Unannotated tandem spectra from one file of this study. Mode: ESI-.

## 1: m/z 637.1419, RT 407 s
> 637.142 (100)
> 202.079 (22)

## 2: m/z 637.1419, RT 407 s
> 637.143 (100)
> 202.079 (26)

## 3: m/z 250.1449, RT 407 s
> 250.145 (100)
> 202.079 (4)

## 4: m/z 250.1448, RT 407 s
> 250.145 (100)
> 202.079 (3)

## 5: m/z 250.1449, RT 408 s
> 250.145 (100)

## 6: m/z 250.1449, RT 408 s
> 250.145 (100)
> 202.079 (2)

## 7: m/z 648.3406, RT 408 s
> 533.264 (100)
> 202.079 (17)
> 387.203 (16)

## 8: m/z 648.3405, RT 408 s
> 533.264 (100)
> 602.335 (70)
> 387.204 (21)

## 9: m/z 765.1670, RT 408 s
> 765.167 (100)
> 599.125 (26)
> 579.118 (20)

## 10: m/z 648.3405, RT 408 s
> 533.265 (100)
> 602.335 (62)
> 202.079 (22)
> 387.204 (20)

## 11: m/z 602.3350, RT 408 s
> 602.335 (100)

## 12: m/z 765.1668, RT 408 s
> 765.167 (100)
> 599.124 (26)
> 579.118 (21)

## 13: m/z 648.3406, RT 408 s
> 533.264 (100)
> 202.079 (30)

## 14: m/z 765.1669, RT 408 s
> 765.166 (100)
> 599.124 (26)

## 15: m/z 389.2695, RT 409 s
> 389.270 (100)

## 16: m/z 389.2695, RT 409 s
> 389.270 (100)
> 202.079 (9)
> 95.050 (7)

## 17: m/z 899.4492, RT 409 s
> 899.449 (100)

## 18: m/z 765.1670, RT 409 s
> 765.166 (100)
> 599.124 (22)
> 579.118 (19)

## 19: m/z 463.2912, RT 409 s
> 463.291 (100)
> 459.296 (10)

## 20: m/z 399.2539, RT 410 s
> 399.254 (100)

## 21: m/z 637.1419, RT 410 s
> 637.142 (100)

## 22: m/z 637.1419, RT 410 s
> 637.142 (100)
> 202.079 (22)

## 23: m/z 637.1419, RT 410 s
> 637.143 (100)
> 202.079 (31)

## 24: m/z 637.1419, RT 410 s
> 637.142 (100)
> 202.079 (33)

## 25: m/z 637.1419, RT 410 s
> 637.143 (100)
> 202.079 (26)

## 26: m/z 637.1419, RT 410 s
> 637.144 (100)

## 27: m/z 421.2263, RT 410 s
> 421.227 (100)
> 80.965 (56)
> 202.079 (6)

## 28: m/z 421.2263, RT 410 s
> 421.227 (100)
> 80.965 (63)
> 202.079 (4)

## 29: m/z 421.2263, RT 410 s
> 421.227 (100)
> 80.965 (57)

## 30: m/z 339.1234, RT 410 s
> 339.124 (100)
